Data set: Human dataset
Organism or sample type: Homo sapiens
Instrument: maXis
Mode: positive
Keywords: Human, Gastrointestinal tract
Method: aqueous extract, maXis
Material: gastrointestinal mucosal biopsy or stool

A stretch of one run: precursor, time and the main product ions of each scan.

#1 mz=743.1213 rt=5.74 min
129.1017	999
136.0744	602
120.0803	597
110.0711	369
205.0969	335
201.1224	333
283.1394	238
185.0922	235
213.0894	231
186.1340	223
102.0561	212
171.1115	193
219.0842	188
103.0555	185

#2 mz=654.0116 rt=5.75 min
129.1017	999
110.0715	747
173.0917	413
159.0926	347
136.0748	338
251.1512	269
201.1205	252
102.0556	242
226.1486	240
270.1436	223
130.1035	220
203.0688	220
217.0813	220
231.0634	218

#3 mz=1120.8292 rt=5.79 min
129.1031	999
237.1207	833
315.1665	633
265.1196	579
643.8572	539
643.3543	500
600.3019	485
226.1184	438
226.1540	392
120.0794	366
209.0898	344
185.1206	305
339.2032	299
110.0709	292

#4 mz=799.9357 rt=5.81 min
243.1339	999
110.0710	927
129.1022	885
136.0755	779
120.0815	717
215.1388	612
315.1732	456
314.1718	436
185.0914	407
227.1004	393
226.1519	332
316.1290	324
229.0991	322
244.1327	319

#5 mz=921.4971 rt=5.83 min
129.1009	999
120.0822	553
268.1252	504
159.0911	485
286.1397	459
240.1331	448
173.0916	410
302.1301	406
201.0857	380
186.1215	365
228.1333	348
199.1050	340
328.1752	337
215.1002	329

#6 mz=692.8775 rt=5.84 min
129.1030	999
120.0823	668
136.0748	453
226.1536	435
622.0263	332
183.1490	298
240.1338	278
602.0519	258
281.1998	251
226.1161	246
643.3764	223
600.3132	208
127.0852	202
285.1511	202

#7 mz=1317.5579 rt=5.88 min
404.7201	999
440.2353	790
405.2150	459
226.1168	369
395.7044	369
897.4791	365
413.7226	359
145.0959	349
343.1749	349
449.2457	342
327.6805	340
318.6750	336
102.0531	294
440.7358	284

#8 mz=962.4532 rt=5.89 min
374.1652	999
242.1125	619
627.3061	334
341.1806	318
375.1703	301
129.1021	285
155.0813	265
541.2626	232
185.0912	203
120.0800	200
243.1181	200
470.2212	196
376.1692	143
356.1515	124

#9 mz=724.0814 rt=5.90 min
136.0752	999
129.1022	875
193.0967	683
120.0806	514
110.0695	396
199.1058	385
240.1337	374
201.0824	328
215.1373	292
226.1514	289
270.1430	266
226.1163	261
175.1189	235
214.1165	232

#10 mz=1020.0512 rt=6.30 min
157.1373	999
185.1316	968
314.1788	524
129.1065	370
226.1249	209
427.2635	190
215.1471	188
297.1991	170
920.4793	162
186.1362	159
136.0783	140
243.1414	137
102.0583	136
198.1315	123

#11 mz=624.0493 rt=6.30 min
622.0447	999
540.0180	117
558.0295	39
477.9998	37
393.9794	29
476.0046	25
624.0479	23
413.9857	20

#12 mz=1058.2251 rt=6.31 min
120.0831	999
524.2796	737
411.1932	725
129.1066	664
429.2064	590
418.1948	509
342.1725	450
613.3276	394
110.0742	384
892.4226	330
229.1143	323
1016.0599	323
1015.5550	321
185.0987	291

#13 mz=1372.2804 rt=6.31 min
229.1052	999
376.1771	847
201.1100	722
489.2626	591
588.3312	533
153.1068	395
461.2676	371
120.0836	301
341.1544	295
110.0726	260
230.1127	252
377.1801	250
763.9249	237
129.1065	216

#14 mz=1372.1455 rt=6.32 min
376.1673	999
229.1017	546
201.1052	461
489.2518	342
153.1009	260
120.0814	239
341.1468	238
186.1243	201
129.1033	200
110.0711	197
764.4061	156
377.1725	147
588.3176	130
589.3160	126

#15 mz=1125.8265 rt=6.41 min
120.0791	999
341.1395	431
110.0699	277
201.1001	274
376.1619	260
418.1467	251
213.0801	227
229.0992	215
159.0903	214
898.9387	200
230.1046	200
186.1207	190
358.1664	189
417.1720	187

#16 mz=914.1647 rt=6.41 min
129.1005	999
120.0793	514
187.1046	315
244.0883	217
215.0990	213
228.1677	162
243.1303	155
233.1620	153
231.1668	144
215.1332	134
226.0789	128
169.1316	123
183.1088	123
197.1261	122

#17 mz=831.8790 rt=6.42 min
129.1006	999
120.0785	560
136.0732	283
217.1335	256
159.0896	225
110.0703	215
240.1306	200
173.1236	162
215.1363	155
226.1155	150
185.0893	148
143.1169	145
187.1422	145
244.0925	144

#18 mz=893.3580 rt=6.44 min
120.0795	999
129.1005	881
207.1106	189
603.3749	189
136.0726	185
841.4506	184
276.1301	181
724.3962	163
235.1070	150
234.1042	148
229.1158	139
257.1908	136
298.1713	135
842.4561	132

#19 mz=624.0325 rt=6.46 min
622.0293	999
540.0048	120
477.9887	52
558.0143	37
393.9704	32
475.9931	28
624.0312	26
455.9853	24

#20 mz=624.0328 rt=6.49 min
622.0295	999
540.0055	112
477.9884	45
558.0148	45
475.9925	33
393.9698	31
455.9872	26
624.0320	22

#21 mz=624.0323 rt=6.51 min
622.0301	999
540.0059	108
477.9885	56
558.0151	46
475.9925	36
393.9698	31
455.9864	25
624.0319	24
331.9531	23
413.9771	22

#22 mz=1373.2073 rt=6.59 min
136.0750	999
120.0820	996
129.1024	524
284.1223	519
684.8610	451
201.1211	389
110.0726	371
656.3386	348
143.1188	345
912.8104	325
685.1119	304
216.0948	299
713.6323	290
183.1479	287

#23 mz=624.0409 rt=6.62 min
622.0370	999
540.0115	123
477.9936	50
558.0217	39
475.9973	32
393.9750	31
455.9915	29
624.0388	23

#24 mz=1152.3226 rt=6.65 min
129.1063	999
120.0843	863
284.1306	603
136.0796	439
159.0955	362
110.0747	349
369.2166	287
226.1617	277
183.1519	262
226.1250	230
632.3372	215
211.1520	212
656.3618	211
143.1238	206

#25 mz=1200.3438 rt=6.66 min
120.0838	999
129.1042	888
284.1291	594
136.0794	486
183.1536	329
189.1292	287
110.0751	283
500.2422	235
226.1228	228
102.0580	224
685.1266	223
200.1052	219
103.0549	212
325.1935	211

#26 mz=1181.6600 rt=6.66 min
129.1052	999
120.0839	879
136.0795	686
284.1317	537
684.8815	384
110.0749	370
631.8354	323
656.6093	256
1048.6240	244
216.1389	238
226.1619	236
129.0686	231
185.1322	222
397.2201	220

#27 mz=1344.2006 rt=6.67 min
120.0844	999
136.0782	859
284.1299	780
129.1052	685
189.1269	563
110.0737	425
201.1296	385
684.8891	318
731.1682	298
730.9089	286
285.1322	282
266.1703	269
101.0753	268
656.8580	259

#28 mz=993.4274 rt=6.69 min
129.1058	999
136.0781	801
159.0960	677
110.0746	533
213.0902	419
120.0842	398
183.1536	330
212.1081	326
185.0939	292
812.7930	274
130.0695	264
240.1394	239
813.1209	233
242.1578	224

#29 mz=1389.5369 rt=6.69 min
284.1327	999
120.0845	938
129.1060	660
189.1296	595
136.0799	410
731.1656	381
110.0731	349
684.8857	314
656.3485	311
231.1060	310
913.1657	307
785.6768	298
219.1167	292
730.9081	275

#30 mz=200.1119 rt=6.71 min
109.0561	999
200.1152	239
108.0476	195
149.0264	191
106.0685	141
185.0885	129
110.0587	122
167.0831	113
184.0897	99
124.9725	88
131.9766	88
159.0963	88
168.0623	86
128.9537	82

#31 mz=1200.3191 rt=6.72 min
284.1320	999
129.1060	960
120.0850	847
136.0811	570
110.0732	556
656.6061	327
183.1547	317
397.2201	299
649.6102	290
226.1265	287
143.1199	282
684.8839	279
101.0738	265
258.1163	264

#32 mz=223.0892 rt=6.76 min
149.0193	999
121.0256	111
150.0223	104

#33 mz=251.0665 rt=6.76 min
149.0188	999
185.9977	379
148.9617	180
121.0248	170
149.0474	170
92.0217	155
176.9948	155
160.9651	152
204.0137	148
102.9940	146
194.0704	146
176.9697	144
175.9795	134
181.0145	134

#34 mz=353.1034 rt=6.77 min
195.0056	999
204.0103	454
186.0022	308
176.9946	263
149.0183	260
223.0375	184
130.0065	136
225.0361	121
172.0050	88
111.9948	82
121.0031	80
102.9918	76
243.0478	73
132.0989	72

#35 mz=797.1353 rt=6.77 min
129.0984	999
110.0683	922
120.0774	867
136.0711	642
237.1261	449
159.0863	341
209.0966	296
284.1162	293
213.0799	291
240.1267	243
350.2058	238
186.1185	237
185.0874	205
201.1156	204

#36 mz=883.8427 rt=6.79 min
129.1014	999
110.0705	824
120.0794	779
237.1308	563
284.1197	425
136.0743	374
213.0838	306
201.1202	249
240.1300	234
185.1623	232
350.2136	208
166.0592	201
186.1231	194
243.1342	189

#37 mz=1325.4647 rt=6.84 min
120.0804	999
129.1021	609
284.1251	542
136.0753	462
110.0713	368
219.1116	353
731.1369	327
912.8029	257
152.0583	240
204.0856	237
141.1023	236
226.1524	233
201.1222	226
189.1227	213

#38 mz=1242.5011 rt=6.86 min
120.0807	999
136.0755	706
129.1015	689
284.1229	438
191.1177	278
110.0712	277
249.1588	240
656.3376	220
631.8303	217
656.8391	205
189.1244	204
657.1124	204
656.5886	203
203.1030	202

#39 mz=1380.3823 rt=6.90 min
129.1008	999
120.0802	906
136.0752	800
284.1250	558
731.3901	480
189.1227	394
684.8585	356
730.6421	340
656.3402	331
191.1187	328
347.1686	321
814.4251	300
804.3839	285
132.1004	284

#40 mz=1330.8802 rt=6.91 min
120.0800	999
136.0748	877
284.1240	787
129.1027	465
684.8600	407
102.0533	339
242.1492	335
191.1156	321
730.8919	315
688.6635	311
264.1312	306
684.6140	299
913.1437	299
656.5873	275

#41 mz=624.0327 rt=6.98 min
622.0299	999
540.0054	110
477.9880	56
558.0150	42
475.9916	30
393.9695	30
455.9865	26
624.0328	21

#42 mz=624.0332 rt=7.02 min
622.0298	999
540.0055	105
477.9876	50
558.0172	40
393.9703	35
475.9938	27
624.0325	25
455.9862	21

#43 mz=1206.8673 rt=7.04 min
129.1025	999
136.0757	590
244.0914	535
120.0810	531
284.1249	490
110.0723	314
731.3923	201
275.1717	198
589.2486	195
183.1487	193
255.1125	187
231.0996	185
631.8264	181
548.0966	176

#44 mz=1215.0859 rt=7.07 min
129.1021	999
120.0812	691
136.0776	622
284.1233	469
266.1577	461
656.5901	439
697.3429	390
173.1261	364
226.1570	345
603.7983	342
138.0565	340
226.1169	319
216.0973	310
189.1239	308

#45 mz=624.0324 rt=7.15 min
622.0297	999
540.0056	127
558.0148	44
477.9881	38
393.9702	34
475.9926	26
455.9861	26
624.0317	25

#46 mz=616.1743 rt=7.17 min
616.1754	999
557.1623	421
558.1680	199
614.1785	97
556.1685	51
559.1666	45
555.1628	45
498.1479	41
540.0062	25
544.1558	17
555.9781	15
558.6407	14
499.1521	14
555.2293	14

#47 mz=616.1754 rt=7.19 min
616.1761	999
557.1619	439
558.1650	187
614.1776	76
498.1505	41
555.1624	40
559.1673	32
556.1661	21
544.1575	12
499.1517	11
129.1018	9

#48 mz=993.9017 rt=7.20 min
129.1018	999
120.0809	959
159.0908	597
136.0754	584
110.0695	361
259.1046	325
213.0862	312
201.1103	303
169.1330	297
616.1769	294
209.0921	284
226.1136	271
169.0966	265
183.1448	265

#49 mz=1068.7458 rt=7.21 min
120.0792	999
129.1024	825
110.0714	465
136.0758	445
159.0896	397
617.1816	391
616.1734	387
130.0638	343
155.0805	315
201.1227	307
200.0980	305
183.1497	283
369.1773	275
621.3196	271

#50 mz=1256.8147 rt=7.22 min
136.0777	999
120.0813	815
616.1747	468
185.0926	387
129.1036	380
617.1833	343
249.1195	336
110.0726	324
169.0967	320
397.2065	297
104.0517	295
168.0668	293
244.0933	278
284.1230	278

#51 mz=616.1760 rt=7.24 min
616.1765	999
557.1633	433
558.1655	151
614.1799	59
498.1482	40
559.1683	30
555.1661	28
556.1704	16
499.1515	13

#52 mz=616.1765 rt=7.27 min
616.1775	999
557.1639	399
558.1663	138
614.1796	70
498.1492	26
559.1691	20
555.1683	19
556.1710	13
543.1449	9
499.1516	8

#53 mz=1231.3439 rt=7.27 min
615.1677	999
616.1722	582
1231.3455	296
617.1752	245
571.1802	204
120.0793	129
129.1038	102
136.0762	84
569.1702	74
613.1711	72
572.1802	70
597.1630	67
1229.3463	55
598.1600	55

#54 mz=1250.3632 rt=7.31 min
616.1741	999
615.1685	547
1231.3403	314
136.0752	262
617.1788	239
1232.3451	218
120.0796	185
129.1046	176
1233.3462	175
571.1748	132
263.1075	101
204.0846	100
137.0803	99
219.1140	97

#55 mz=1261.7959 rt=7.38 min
794.4028	999
204.1343	971
326.1701	946
907.4880	814
741.3214	675
454.2275	662
314.1163	643
1091.6075	572
1020.5705	569
525.2661	508
136.0755	490
631.3392	489
129.1021	460
120.0806	436

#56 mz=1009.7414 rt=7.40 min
136.0757	999
120.0810	970
315.1283	669
326.1710	595
129.1024	534
794.4025	528
183.1495	514
244.0930	491
204.1342	410
907.4845	388
314.1160	352
454.2293	349
795.4073	342
284.1975	333

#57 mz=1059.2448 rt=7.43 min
129.1029	999
200.1029	756
271.1392	548
1013.0154	503
651.9970	494
351.2005	436
652.3312	393
244.0937	374
804.4174	373
340.1605	358
1013.5188	356
738.0522	350
314.1782	331
616.1806	320

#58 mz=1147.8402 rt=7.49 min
129.1035	999
136.0756	797
120.0810	667
159.0904	477
616.1729	476
173.0901	361
168.0655	332
274.0886	325
121.0833	317
183.1501	289
794.4018	287
141.1016	272
157.1326	257
890.4326	246

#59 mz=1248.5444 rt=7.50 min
120.0801	999
136.0774	646
129.1022	560
200.1402	441
157.1360	376
309.1550	309
912.8011	284
615.1594	282
656.3324	282
219.1243	260
110.0726	258
195.1160	258
616.1721	258
785.8199	258

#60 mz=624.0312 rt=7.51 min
622.0295	999
540.0055	146
477.9891	59
393.9700	46
558.0169	42
475.9920	35
455.9874	28
413.9769	27
415.9718	24
624.0331	23
331.9535	22

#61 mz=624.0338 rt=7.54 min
622.0300	999
540.0057	119
477.9890	50
558.0176	38
393.9696	35
455.9868	28
475.9930	28

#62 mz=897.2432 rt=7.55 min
136.0759	999
129.1020	606
120.0813	524
159.0921	384
213.0864	238
616.1718	231
243.1317	221
110.0695	213
229.1139	210
143.1160	198
155.0828	191
216.0981	185
217.1365	180
169.0926	175

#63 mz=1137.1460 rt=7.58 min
129.1017	999
120.0803	975
136.0743	682
197.1317	506
187.1095	352
159.0914	342
211.1427	338
238.1204	309
183.1113	289
185.1259	279
224.0983	264
326.1708	262
273.1535	256
183.1482	254

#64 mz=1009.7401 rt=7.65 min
120.0796	999
129.1025	898
136.0750	622
183.1489	581
326.1705	476
244.0913	444
286.1233	355
216.0983	342
204.1328	320
315.1310	314
907.4825	301
242.1475	285
211.1436	283
314.1179	278

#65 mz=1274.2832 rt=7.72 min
129.1033	999
120.0830	380
136.0771	339
938.4808	277
183.1521	241
169.1349	234
284.1216	234
312.1628	232
185.1611	230
204.0853	230
173.1274	228
227.1722	224
226.1151	210
503.2525	205

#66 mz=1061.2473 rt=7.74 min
129.1026	999
120.0803	845
136.0754	723
233.1674	556
159.0914	437
170.0575	397
171.1095	378
185.1630	354
318.1481	348
205.0961	343
227.1108	340
201.0834	338
159.1131	335
794.0095	330

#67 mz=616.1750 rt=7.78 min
616.1747	999
557.1613	463
558.1644	230
614.1801	76
498.1442	55
555.1675	47
559.1664	34
499.1481	21
393.9646	18
557.2540	17
544.1470	17
543.1281	16
539.9973	15
558.0350	15

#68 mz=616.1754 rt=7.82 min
616.1752	999
557.1626	403
558.1655	145
614.1792	81
498.1456	48
555.1760	38
559.1722	33
556.1673	27
437.1982	23
129.0986	19
516.1566	18
331.9417	16
614.4233	16
379.0945	15

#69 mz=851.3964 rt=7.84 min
437.1920	999
438.1952	285
120.0819	132
129.1019	100
439.1940	61
159.0925	49
136.0757	44
110.0710	37
130.0638	35
215.1351	30
228.1326	27
201.1229	26
160.0943	26
212.1031	26

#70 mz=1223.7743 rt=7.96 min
288.1551	999
136.0749	539
120.0805	498
204.0836	434
169.0944	394
129.1023	386
284.1193	362
416.2111	310
325.1853	299
382.2076	295
270.1420	279
289.1595	265
200.1389	257
138.0575	255

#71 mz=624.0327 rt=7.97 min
622.0295	999
540.0056	136
477.9889	45
558.0165	41
475.9937	32
455.9866	29
393.9714	27
331.9538	24
624.0332	23
541.0056	20
413.9765	20

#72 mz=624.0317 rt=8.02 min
622.0289	999
540.0052	117
477.9875	46
558.0157	41
475.9924	36
455.9864	34
624.0316	26
393.9703	25
331.9534	23
413.9765	23

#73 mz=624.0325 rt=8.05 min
622.0289	999
540.0052	104
477.9888	53
558.0145	38
393.9695	28
475.9935	26
413.9758	25
455.9863	22

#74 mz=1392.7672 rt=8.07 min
138.0540	999
168.0649	823
1392.7727	623
204.0852	558
186.0762	410
366.1382	404
136.0743	351
127.0397	339
120.0798	309
148.0600	287
177.1038	284
145.0493	264
205.0903	241
126.0549	224

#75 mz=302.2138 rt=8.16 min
282.2773	999
198.2199	359
264.2668	357
256.2065	341
283.2815	298
252.2651	265
265.2713	244
285.1846	152
171.0892	149
252.7271	136
263.2530	126
115.0980	118
93.0712	113
189.1373	108

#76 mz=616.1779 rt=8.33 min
616.1769	999
557.1652	403
303.1500	255
333.1593	187
185.0111	170
184.0716	156
558.1705	155
355.2100	148
559.1599	148
359.2211	144
203.0210	136
577.3098	130
558.0109	125
226.9403	124

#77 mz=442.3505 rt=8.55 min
442.3506	999
308.3292	402
184.0766	268
145.0479	232
144.1029	200
165.1247	168
349.7796	132
93.0712	125
426.6764	122
132.9943	120
424.3638	114
339.2135	112
135.1192	110
210.9558	109

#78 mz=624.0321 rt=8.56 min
622.0293	999
540.0049	134
477.9889	55
558.0150	40
393.9697	32
455.9875	31
475.9915	30
624.0320	27
413.9761	22

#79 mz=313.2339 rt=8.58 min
313.2337	999
311.1944	108
225.0365	107
188.9260	90
227.1796	89
156.9949	80
222.0172	80
126.0945	79
131.0825	79
232.9441	79
233.0988	79
231.8562	78
91.0552	75
224.2321	73

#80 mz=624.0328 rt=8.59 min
622.0291	999
540.0055	124
477.9886	46
558.0160	36
455.9860	31
393.9694	27
624.0324	26
475.9924	24
413.9753	23
331.9531	21
415.9717	20

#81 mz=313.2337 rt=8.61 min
313.2346	999
212.2345	168
270.2188	136
186.2262	58
184.0757	56
194.1978	56
226.9399	55
269.1194	55
105.0344	53
224.2440	53
251.9092	51
128.9858	50
227.0208	50
271.1646	50

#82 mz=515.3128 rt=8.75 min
459.2458	999
104.1069	314
313.2730	299
460.2496	146
146.9814	140
184.0729	53
478.3253	52
314.2797	48
475.2207	43
180.9587	40
296.9404	39
163.0139	38
162.9461	34
198.9718	34

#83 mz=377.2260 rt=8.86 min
184.0725	999
124.9987	171
313.2706	113
313.2091	86
323.8540	86
189.0142	83
165.0735	82
123.1168	79
335.1727	77
329.1734	73
185.8954	71
212.1075	69
325.2255	69
113.0283	68

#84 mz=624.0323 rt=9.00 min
622.0289	999
540.0054	121
477.9883	52
393.9688	43
558.0150	42
475.9924	34
455.9860	25
413.9758	24
415.9722	23
624.0331	23

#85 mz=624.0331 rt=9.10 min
622.0291	999
540.0057	147
477.9883	57
558.0146	44
475.9928	39
393.9687	35
415.9701	26
624.0316	24
455.9865	24
413.9738	23

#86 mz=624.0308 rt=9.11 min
622.0290	999
540.0049	120
477.9890	55
558.0150	37
393.9700	32
455.9858	28
624.0311	24
475.9932	24

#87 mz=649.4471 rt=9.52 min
649.4444	999
184.0707	529
129.1010	256
301.1375	200
325.1720	189
441.1974	173
104.0325	154
355.6517	141
458.2562	132
104.1050	128
238.8822	128
284.1208	126
297.0947	126
155.1227	123

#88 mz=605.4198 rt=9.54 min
605.4230	999
342.3045	129
301.1394	125
184.0706	118
343.3107	92
341.3028	91
603.3276	87
321.9184	72
156.1046	70
319.1461	69
327.2304	69
245.9632	68
339.2794	66
217.1045	65

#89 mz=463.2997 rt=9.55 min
463.2999	999
294.3142	537
312.3262	154
156.0766	99
353.0699	79
337.1592	74
184.0717	71
174.9000	61
290.9291	60
194.9410	58
395.9116	58
98.9802	56
266.2804	56
186.0874	54

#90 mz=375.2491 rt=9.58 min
375.2491	999
97.0654	188
184.9833	149
253.8723	126
319.1817	124
332.2184	117
213.9558	115
312.8074	114
107.0855	112
157.1320	108
327.1572	105
135.1208	103
141.9567	103
157.0572	103

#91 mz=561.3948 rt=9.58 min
561.3939	999
184.0736	232
335.9558	124
162.0258	105
268.2757	89
319.1994	81
376.8960	80
483.0412	77
215.0533	76
264.9392	75
347.2007	75
97.0634	73
174.0705	73
338.0065	72
